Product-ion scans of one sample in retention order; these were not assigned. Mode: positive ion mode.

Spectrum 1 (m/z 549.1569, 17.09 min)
117.059: 23; 184.090: 7; 193.121: 3; 227.065: 2; 241.197: 3; 278.960: 3; 355.256: 4; 387.365: 4; 389.177: 3; 411.341: 4; 417.344: 3; 419.393: 3; 429.206: 4; 433.281: 11; 443.245: 15; 444.355: 6; 461.311: 13; 462.774: 6; 464.371: 3; 465.058: 3; 485.788: 5; 488.420: 3; 489.226: 12; 489.996: 7; 491.266: 7; 493.332: 67; 505.208: 10; 513.162: 7; 517.118: 3; 519.365: 21; 530.467: 17; 531.354: 61; 532.213: 100; 533.022: 5; 540.340: 13; 541.079: 8

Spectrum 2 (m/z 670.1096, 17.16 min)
297.148: 12; 329.296: 17; 331.095: 26; 346.927: 13; 365.116: 17; 411.317: 15; 419.724: 20; 431.975: 12; 451.334: 12; 459.537: 20; 464.143: 14; 471.018: 22; 480.321: 17; 482.019: 21; 522.357: 14; 524.088: 16; 554.285: 21; 571.523: 50; 575.432: 15; 585.409: 13; 593.245: 15; 609.883: 31; 611.404: 38; 612.132: 19; 613.469: 59; 614.599: 16; 615.513: 14; 624.785: 24; 625.623: 23; 627.431: 20; 628.822: 29; 634.304: 32; 643.945: 19; 651.480: 100; 652.441: 72; 658.127: 15

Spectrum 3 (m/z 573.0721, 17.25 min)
184.064: 19; 243.262: 7; 291.310: 5; 292.802: 5; 309.177: 5; 311.165: 9; 312.261: 6; 316.124: 8; 352.366: 6; 378.185: 6; 383.409: 6; 437.084: 8; 474.269: 6; 483.431: 4; 485.252: 8; 488.155: 16; 491.201: 5; 511.388: 13; 512.428: 9; 513.264: 9; 517.008: 100; 520.779: 10; 521.479: 7; 529.251: 6; 530.338: 9; 531.456: 7; 541.655: 8; 543.292: 6; 545.130: 6; 550.882: 4; 554.464: 48; 555.448: 92; 556.520: 8; 557.132: 5; 564.165: 25; 568.389: 4

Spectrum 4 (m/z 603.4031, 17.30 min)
134.926: 30; 157.070: 17; 244.270: 9; 247.274: 38; 265.156: 27; 274.023: 13; 277.106: 9; 290.031: 23; 291.812: 8; 301.365: 21; 307.074: 31; 319.248: 45; 339.385: 22; 341.386: 12; 343.117: 12; 379.371: 45; 392.339: 8; 397.695: 20; 427.459: 15; 433.156: 21; 474.323: 22; 486.988: 25; 518.227: 80; 525.403: 30; 540.401: 17; 543.320: 12; 544.876: 56; 548.507: 9; 559.242: 100; 561.041: 29; 562.138: 19; 565.109: 26; 575.234: 11; 581.091: 25; 585.138: 13; 586.630: 34

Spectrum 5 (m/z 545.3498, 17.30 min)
104.107: 2; 145.895: 1; 146.982: 100; 147.986: 8; 187.097: 3; 283.262: 2; 284.262: 2; 339.289: 17; 340.293: 40; 362.276: 5; 453.977: 1; 485.263: 17; 486.267: 64; 496.917: 1; 512.902: 2

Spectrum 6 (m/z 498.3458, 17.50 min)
104.109: 3; 105.120: 1; 184.081: 13; 185.097: 7; 186.028: 5; 210.125: 1; 255.153: 3; 365.068: 4; 390.134: 1; 413.156: 2; 434.166: 5; 437.234: 3; 454.303: 1; 462.081: 1; 466.323: 1; 479.265: 2; 480.312: 100; 481.218: 2

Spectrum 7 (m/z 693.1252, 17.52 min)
184.056: 7; 228.169: 7; 305.305: 8; 343.179: 6; 521.845: 7; 528.490: 6; 536.191: 7; 539.427: 8; 550.830: 10; 559.380: 6; 560.669: 16; 563.215: 7; 588.605: 11; 589.371: 9; 590.290: 7; 595.355: 6; 603.298: 7; 605.209: 12; 608.365: 12; 618.452: 7; 632.376: 15; 633.390: 18; 634.439: 12; 635.284: 21; 638.452: 6; 648.828: 13; 649.436: 16; 650.366: 6; 651.574: 9; 656.395: 8; 657.350: 9; 661.315: 6; 668.617: 6; 674.381: 20; 675.368: 100; 676.521: 19

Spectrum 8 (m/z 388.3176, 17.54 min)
100.127: 1; 105.111: 1; 212.012: 2; 223.060: 1; 224.175: 2; 226.129: 1; 241.149: 2; 243.977: 2; 249.223: 2; 269.179: 100; 291.090: 2; 311.262: 3; 312.354: 2; 316.846: 1; 327.166: 2; 328.134: 7; 330.891: 8; 332.150: 4; 333.051: 2; 340.203: 2; 360.188: 2; 370.143: 12; 371.270: 18

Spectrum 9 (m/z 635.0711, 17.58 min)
143.086: 12; 171.063: 24; 265.299: 13; 295.295: 5; 303.153: 6; 323.211: 6; 335.287: 7; 349.284: 6; 350.435: 5; 352.306: 8; 361.380: 5; 391.967: 7; 403.139: 7; 411.130: 5; 412.076: 12; 429.129: 5; 462.313: 12; 481.312: 7; 491.360: 5; 493.722: 4; 495.319: 11; 502.468: 5; 527.484: 10; 545.238: 6; 553.312: 7; 560.735: 10; 573.379: 4; 574.558: 6; 575.255: 6; 579.441: 28; 589.466: 20; 614.552: 4; 615.344: 7; 616.295: 5; 617.396: 100; 620.727: 15

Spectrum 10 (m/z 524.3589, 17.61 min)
183.995: 100; 185.002: 18; 186.036: 11; 339.354: 4; 437.409: 2; 466.286: 1; 504.495: 2; 506.362: 70; 507.412: 3

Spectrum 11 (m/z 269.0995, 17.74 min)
68.897: 2; 95.083: 3; 97.116: 3; 109.149: 3; 111.085: 2; 127.130: 3; 129.021: 2; 136.979: 2; 149.097: 6; 151.068: 2; 153.132: 2; 163.139: 2; 167.151: 2; 169.164: 2; 171.171: 2; 185.174: 2; 187.150: 3; 191.154: 2; 193.215: 2; 195.080: 4; 199.174: 3; 207.174: 2; 209.060: 9; 210.098: 3; 211.042: 2; 213.110: 2; 215.223: 5; 219.158: 3; 223.269: 7; 227.098: 7; 233.232: 28; 237.202: 8; 241.125: 2; 250.252: 3; 251.195: 100; 252.231: 7

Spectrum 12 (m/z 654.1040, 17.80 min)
143.112: 1; 171.014: 3; 172.083: 3; 173.014: 5; 518.565: 1; 593.307: 1; 596.100: 1; 598.372: 1; 612.128: 1; 619.452: 1; 636.171: 14; 637.103: 100; 644.976: 4; 645.732: 14

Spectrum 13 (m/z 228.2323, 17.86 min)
57.002: 12; 63.966: 8; 85.096: 21; 129.037: 12; 130.106: 7; 142.073: 7; 152.934: 6; 154.076: 20; 163.980: 14; 169.074: 17; 170.043: 12; 186.106: 17; 192.197: 48; 193.197: 43; 196.241: 14; 200.231: 35; 210.121: 100; 211.201: 96

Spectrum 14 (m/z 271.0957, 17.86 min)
231.921: 1; 242.071: 1; 243.062: 3; 271.092: 100

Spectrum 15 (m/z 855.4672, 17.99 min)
269.073: 2; 273.234: 2; 340.269: 1; 375.893: 3; 465.195: 1; 468.981: 3; 564.357: 3; 573.204: 1; 605.209: 4; 614.213: 10; 626.283: 2; 659.109: 2; 669.444: 6; 670.328: 40; 672.114: 2; 695.391: 2; 723.408: 2; 726.195: 100; 726.925: 4; 728.254: 2; 735.728: 2; 756.635: 3; 765.777: 2; 767.270: 2; 768.330: 1; 769.009: 4; 770.170: 9; 779.442: 3; 782.461: 5; 783.580: 3; 794.462: 1; 796.703: 3; 812.849: 4; 819.572: 2; 837.505: 7; 838.587: 15

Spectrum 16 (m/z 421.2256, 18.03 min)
133.070: 4; 155.061: 23; 211.092: 4; 227.013: 7; 236.267: 3; 239.172: 5; 245.293: 3; 249.216: 6; 263.172: 3; 267.312: 10; 271.117: 3; 277.186: 2; 292.218: 2; 295.343: 5; 309.329: 6; 341.230: 5; 347.086: 3; 349.402: 4; 359.315: 4; 361.346: 5; 362.926: 7; 365.068: 3; 374.712: 3; 375.343: 3; 377.067: 13; 379.425: 7; 380.127: 3; 385.193: 8; 388.414: 6; 389.333: 100; 390.073: 4; 393.308: 3; 403.254: 56; 404.247: 18; 411.921: 3; 412.938: 3

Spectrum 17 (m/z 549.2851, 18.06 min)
117.010: 17; 120.966: 7; 127.008: 5; 127.061: 5; 137.046: 6; 183.046: 6; 184.072: 7; 195.002: 9; 202.837: 7; 207.998: 32; 241.053: 6; 342.309: 33; 435.158: 8; 444.256: 30; 461.264: 15; 462.266: 100; 503.291: 7; 512.936: 6; 538.919: 7; 545.408: 7

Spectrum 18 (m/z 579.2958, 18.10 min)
91.055: 3; 117.010: 23; 133.101: 2; 147.021: 7; 147.117: 30; 151.016: 4; 163.015: 9; 181.027: 2; 189.163: 4; 193.102: 2; 213.052: 2; 217.018: 9; 223.050: 5; 259.011: 3; 271.205: 3; 279.018: 12; 279.115: 11; 297.029: 9; 309.029: 18; 311.043: 3; 327.039: 20; 335.177: 4; 342.989: 6; 373.000: 12; 387.193: 4; 391.011: 100; 409.117: 10; 433.154: 7; 441.355: 23; 465.180: 13; 467.042: 14; 493.095: 4; 519.307: 4; 520.306: 2; 523.105: 40; 549.156: 16

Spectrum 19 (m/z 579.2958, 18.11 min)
216.975: 2; 271.215: 2; 279.119: 4; 281.090: 1; 308.951: 3; 311.010: 2; 327.106: 4; 335.148: 5; 339.264: 2; 343.016: 2; 350.915: 2; 373.046: 5; 385.233: 3; 390.980: 39; 391.960: 2; 409.088: 5; 433.212: 3; 441.331: 16; 449.217: 2; 465.132: 100; 467.023: 22; 493.022: 2; 503.600: 2; 518.351: 1; 519.368: 9; 520.259: 4; 521.262: 13; 523.123: 78; 524.160: 5; 543.337: 1; 547.313: 3; 549.122: 27; 560.439: 2; 561.356: 13; 562.416: 2; 571.027: 2

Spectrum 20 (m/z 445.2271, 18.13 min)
109.047: 6; 154.980: 6; 161.166: 6; 175.050: 14; 193.124: 3; 217.057: 4; 225.127: 28; 239.069: 100; 239.995: 4; 271.277: 2; 281.144: 9; 307.175: 3; 311.286: 5; 325.279: 9; 333.225: 2; 335.242: 6; 337.264: 21; 341.149: 7; 343.230: 4; 358.113: 3; 371.179: 3; 386.315: 4; 387.344: 2; 389.283: 24; 401.367: 4; 409.470: 2; 426.485: 3; 427.304: 38; 428.292: 9; 429.244: 13

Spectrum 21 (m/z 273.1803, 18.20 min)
145.816: 9; 165.966: 11; 174.076: 11; 175.183: 10; 189.220: 31; 201.109: 29; 217.185: 67; 227.113: 10; 227.933: 7; 243.218: 13; 255.250: 100; 256.991: 6

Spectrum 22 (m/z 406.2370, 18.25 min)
77.020: 7; 136.999: 19; 147.849: 5; 159.904: 9; 162.000: 38; 171.928: 18; 178.024: 57; 179.033: 37; 196.982: 6; 231.281: 8; 291.145: 11; 292.208: 8; 313.053: 7; 318.113: 12; 324.331: 3; 327.220: 7; 337.817: 4; 344.140: 12; 344.994: 8; 346.142: 21; 360.294: 12; 362.082: 35; 365.039: 39; 388.420: 100; 389.458: 17; 390.262: 11; 397.844: 3

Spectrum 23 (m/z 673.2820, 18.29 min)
198.992: 6; 239.046: 1; 275.023: 1; 331.086: 17; 349.096: 2; 387.149: 21; 449.032: 2; 505.094: 23; 561.157: 100; 617.219: 68; 673.291: 18

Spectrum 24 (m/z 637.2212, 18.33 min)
173.109: 2; 253.188: 2; 291.262: 3; 369.334: 3; 380.199: 2; 390.359: 3; 395.101: 2; 409.212: 11; 427.241: 6; 431.187: 2; 433.350: 3; 439.296: 4; 457.528: 4; 463.289: 16; 477.437: 3; 488.239: 3; 491.324: 10; 506.452: 3; 513.455: 4; 516.276: 2; 522.868: 6; 525.236: 12; 544.565: 2; 553.537: 4; 563.945: 2; 576.227: 2; 577.264: 3; 578.107: 3; 581.237: 100; 581.848: 15; 585.806: 4; 595.279: 7; 601.512: 3; 605.201: 3; 619.038: 17; 620.330: 4

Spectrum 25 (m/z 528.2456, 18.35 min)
111.070: 2; 125.087: 3; 139.153: 3; 195.176: 46; 201.184: 1; 255.178: 2; 269.162: 3; 283.219: 7; 289.338: 2; 297.217: 5; 311.221: 2; 353.161: 100; 387.398: 1; 399.374: 1; 447.294: 3; 469.387: 1; 472.295: 1; 509.378: 2; 510.369: 15; 511.249: 60

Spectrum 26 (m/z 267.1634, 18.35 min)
95.086: 1; 98.984: 1; 109.101: 1; 169.086: 1; 224.979: 21; 227.925: 4; 237.921: 1; 267.163: 100

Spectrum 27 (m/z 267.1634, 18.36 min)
109.106: 2; 111.136: 10; 123.061: 6; 124.976: 2; 133.108: 3; 135.065: 2; 137.108: 3; 143.140: 5; 146.058: 2; 150.048: 2; 151.060: 1; 155.154: 7; 161.146: 2; 165.029: 7; 167.168: 1; 169.049: 9; 183.113: 3; 191.146: 2; 197.094: 5; 203.161: 7; 205.189: 4; 208.057: 1; 209.138: 7; 210.060: 2; 211.141: 16; 221.260: 3; 223.119: 8; 225.188: 7; 231.209: 12; 235.092: 6; 236.078: 2; 237.104: 2; 239.276: 3; 247.171: 2; 249.127: 100; 250.054: 16

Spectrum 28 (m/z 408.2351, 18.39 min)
122.980: 7; 123.976: 2; 137.001: 2; 138.999: 34; 140.991: 8; 150.987: 2; 162.009: 3; 164.007: 81; 165.002: 21; 178.027: 4; 179.024: 2; 179.039: 1; 180.025: 100; 181.033: 47; 181.993: 2; 366.144: 1

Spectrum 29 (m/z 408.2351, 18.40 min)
138.020: 3; 165.146: 3; 179.003: 5; 180.041: 8; 235.833: 2; 247.199: 1; 269.236: 2; 273.042: 3; 296.250: 1; 322.010: 2; 330.285: 2; 331.113: 76; 335.372: 2; 339.215: 2; 346.265: 3; 347.259: 1; 348.059: 2; 362.259: 7; 364.087: 2; 366.134: 10; 377.088: 100; 390.202: 13; 391.283: 4; 393.265: 1; 399.126: 1; 408.241: 51

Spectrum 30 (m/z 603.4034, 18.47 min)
135.110: 13; 218.115: 19; 247.128: 18; 263.194: 24; 265.204: 36; 267.143: 14; 273.165: 21; 274.039: 14; 275.136: 22; 287.200: 25; 321.345: 13; 364.184: 16; 367.818: 17; 385.194: 15; 403.042: 22; 431.520: 15; 443.075: 18; 457.252: 13; 471.428: 20; 475.116: 16; 502.442: 14; 503.212: 39; 509.181: 24; 513.894: 15; 515.383: 21; 518.407: 82; 540.097: 28; 543.015: 84; 545.514: 32; 555.938: 37; 565.130: 14; 574.078: 15; 585.222: 100; 586.299: 100; 594.475: 47; 598.565: 45

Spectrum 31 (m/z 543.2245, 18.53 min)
133.086: 2; 213.147: 1; 219.039: 6; 280.995: 6; 315.118: 2; 409.175: 2; 431.099: 19; 455.135: 4; 487.162: 100; 543.224: 13

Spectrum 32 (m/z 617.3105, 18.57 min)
261.113: 10; 273.240: 8; 333.107: 7; 369.242: 7; 375.282: 8; 380.189: 10; 387.185: 8; 388.315: 8; 389.153: 38; 390.151: 42; 391.380: 12; 392.170: 13; 424.855: 16; 429.180: 12; 430.108: 12; 436.226: 14; 440.059: 9; 444.109: 25; 445.185: 27; 487.273: 17; 494.366: 13; 513.172: 19; 527.118: 13; 528.273: 8; 531.239: 12; 553.536: 8; 555.024: 9; 556.102: 13; 557.379: 32; 561.204: 33; 569.791: 8; 572.366: 9; 579.115: 8; 589.036: 9; 598.597: 23; 599.265: 100

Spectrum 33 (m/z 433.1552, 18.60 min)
98.984: 100; 100.988: 1; 109.101: 1; 117.010: 6; 133.101: 1; 147.021: 1; 147.116: 2; 165.031: 1; 189.163: 2; 205.974: 2; 207.174: 2; 208.953: 27; 210.950: 36; 212.946: 4; 222.976: 60; 224.978: 3; 239.000: 2; 244.997: 3; 313.120: 2; 320.919: 7; 321.028: 5; 322.915: 6; 350.305: 1; 377.091: 14; 413.149: 1; 429.142: 3; 431.159: 15

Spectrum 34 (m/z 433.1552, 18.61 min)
98.988: 2; 207.197: 1; 208.939: 9; 210.928: 8; 212.891: 2; 216.951: 1; 223.023: 1; 238.958: 2; 244.959: 3; 279.138: 1; 295.223: 1; 313.106: 2; 318.979: 13; 320.887: 100; 321.861: 5; 322.882: 66; 323.820: 2; 350.405: 2; 351.355: 1; 373.292: 1; 377.034: 24; 402.298: 2; 414.404: 2; 415.324: 9; 416.324: 2; 430.196: 5; 431.185: 9

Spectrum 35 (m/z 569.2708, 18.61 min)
102.006: 3; 184.071: 6; 185.225: 3; 194.022: 4; 223.085: 3; 267.160: 8; 268.092: 5; 278.186: 4; 282.289: 4; 283.265: 7; 285.174: 12; 286.175: 9; 340.234: 4; 355.334: 4; 386.060: 4; 389.862: 3; 399.079: 4; 426.919: 5; 426.980: 3; 469.955: 4; 470.292: 4; 511.106: 100; 511.283: 20; 545.722: 3

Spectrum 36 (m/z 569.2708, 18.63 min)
216.986: 3; 269.208: 4; 283.340: 3; 325.286: 2; 327.377: 2; 341.116: 6; 349.097: 3; 361.011: 2; 375.169: 3; 395.363: 2; 397.441: 2; 422.301: 3; 427.990: 2; 441.289: 3; 445.244: 3; 451.232: 3; 471.110: 3; 484.287: 3; 493.272: 3; 498.170: 2; 507.373: 3; 509.219: 19; 510.366: 11; 511.208: 100; 511.867: 5; 513.072: 7; 526.426: 3; 531.304: 4; 533.353: 5; 534.275: 3; 537.534: 2; 550.471: 5; 551.459: 69; 552.567: 23; 557.142: 3; 560.586: 9

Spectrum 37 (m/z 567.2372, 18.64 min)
117.070: 1; 184.073: 3; 267.163: 7; 277.183: 6; 285.173: 8; 295.194: 8; 308.225: 4; 323.898: 1; 338.237: 3; 507.300: 1; 509.139: 2; 509.278: 100

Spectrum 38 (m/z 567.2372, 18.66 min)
277.112: 1; 429.458: 2; 507.284: 1; 509.295: 100; 511.195: 2; 521.421: 2; 530.496: 1; 531.348: 1; 548.509: 2; 549.350: 7; 550.430: 2; 557.894: 1

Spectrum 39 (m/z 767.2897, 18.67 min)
273.180: 4; 359.046: 3; 377.057: 1; 385.099: 1; 399.078: 50; 415.109: 19; 417.088: 6; 433.119: 100; 443.114: 2; 767.289: 82

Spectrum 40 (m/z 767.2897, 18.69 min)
359.108: 2; 399.081: 24; 415.143: 100; 433.126: 3; 707.503: 1

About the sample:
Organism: Homo sapiens
Mass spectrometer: LTQ Orbitrap Velos
Sample: extract: MPLEx chloroform/methanol, organic phase (lipids); treatment: mock infection; material: cultured lung cells, lipid extract; method: lipidomics LC-MS/MS, positive mode, C18 column, LTQ Orbitrap Velos; time: 12 h; strain: Calu-3
Dataset: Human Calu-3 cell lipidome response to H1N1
